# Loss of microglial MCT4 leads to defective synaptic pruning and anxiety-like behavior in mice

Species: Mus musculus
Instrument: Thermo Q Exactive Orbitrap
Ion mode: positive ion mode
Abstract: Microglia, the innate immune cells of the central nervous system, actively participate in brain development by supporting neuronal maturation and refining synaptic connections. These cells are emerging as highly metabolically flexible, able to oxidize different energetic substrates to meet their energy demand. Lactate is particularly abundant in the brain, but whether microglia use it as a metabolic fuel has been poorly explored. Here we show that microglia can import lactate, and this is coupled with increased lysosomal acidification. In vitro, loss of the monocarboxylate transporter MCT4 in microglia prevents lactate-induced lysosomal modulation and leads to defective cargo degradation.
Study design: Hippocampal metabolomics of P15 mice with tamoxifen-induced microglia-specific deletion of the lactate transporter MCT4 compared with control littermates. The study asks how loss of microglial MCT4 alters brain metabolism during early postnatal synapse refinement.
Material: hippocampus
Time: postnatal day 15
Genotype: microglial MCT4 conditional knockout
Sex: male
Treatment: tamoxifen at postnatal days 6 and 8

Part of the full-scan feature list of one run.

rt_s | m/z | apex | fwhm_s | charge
111 | 115.964 | 5.7e4 | 3 | -
111 | 428.269 | 5.6e4 | 9 | -
111 | 229.143 | 5.4e4 | 3 | -
111 | 135.117 | 4.9e4 | 1 | -
111 | 187.127 | 3.9e4 | 8 | -
111 | 354.933 | 3.4e4 | 3 | -
111 | 128.107 | 3.2e4 | 2 | -
111 | 66.034 | 3.0e4 | 4 | -
111 | 390.206 | 2.8e5 | 1 | -
111 | 400.342 | 2.1e5 | 5 | 1
111 | 522.356 | 1.4e5 | 5 | -
111 | 502.293 | 1.3e5 | 10 | -
111 | 420.764 | 1.1e5 | 6 | -
111 | 115.073 | 1.1e5 | 7 | -
111 | 310.162 | 8.6e4 | 5 | -
111 | 117.066 | 8.5e4 | 14 | -
111 | 296.147 | 8.2e4 | 5 | -
111 | 73.047 | 5.3e4 | 7 | -
111 | 126.022 | 4.8e4 | 4 | -
111 | 106.046 | 4.7e4 | 2 | -
111 | 480.309 | 4.6e4 | 5 | -
111 | 183.986 | 4.1e4 | 3 | -
111 | 123.117 | 3.5e4 | 4 | -
111 | 420.258 | 2.8e4 | 6 | -
111 | 100.051 | 2.4e4 | 4 | -
111 | 291.112 | 2.4e4 | 3 | -
111 | 81.521 | 4.1e5 | 2 | -
111 | 205.017 | 1.8e5 | 9 | -
111 | 190.072 | 1.6e5 | 2 | -
111 | 84.508 | 1.1e5 | 2 | -
111 | 332.243 | 9.3e4 | 1 | -
111 | 216.142 | 8.5e4 | 7 | -
111 | 149.045 | 8.1e4 | 1 | -
111 | 133.033 | 4.5e4 | 4 | -
111 | 133.101 | 3.0e4 | 2 | -
111 | 104.016 | 2.7e4 | 3 | -
112 | 404.222 | 2.1e5 | 1 | -
112 | 478.330 | 7.2e4 | 2 | -
112 | 520.340 | 6.3e4 | 3 | -
112 | 804.554 | 5.8e4 | 9 | 1
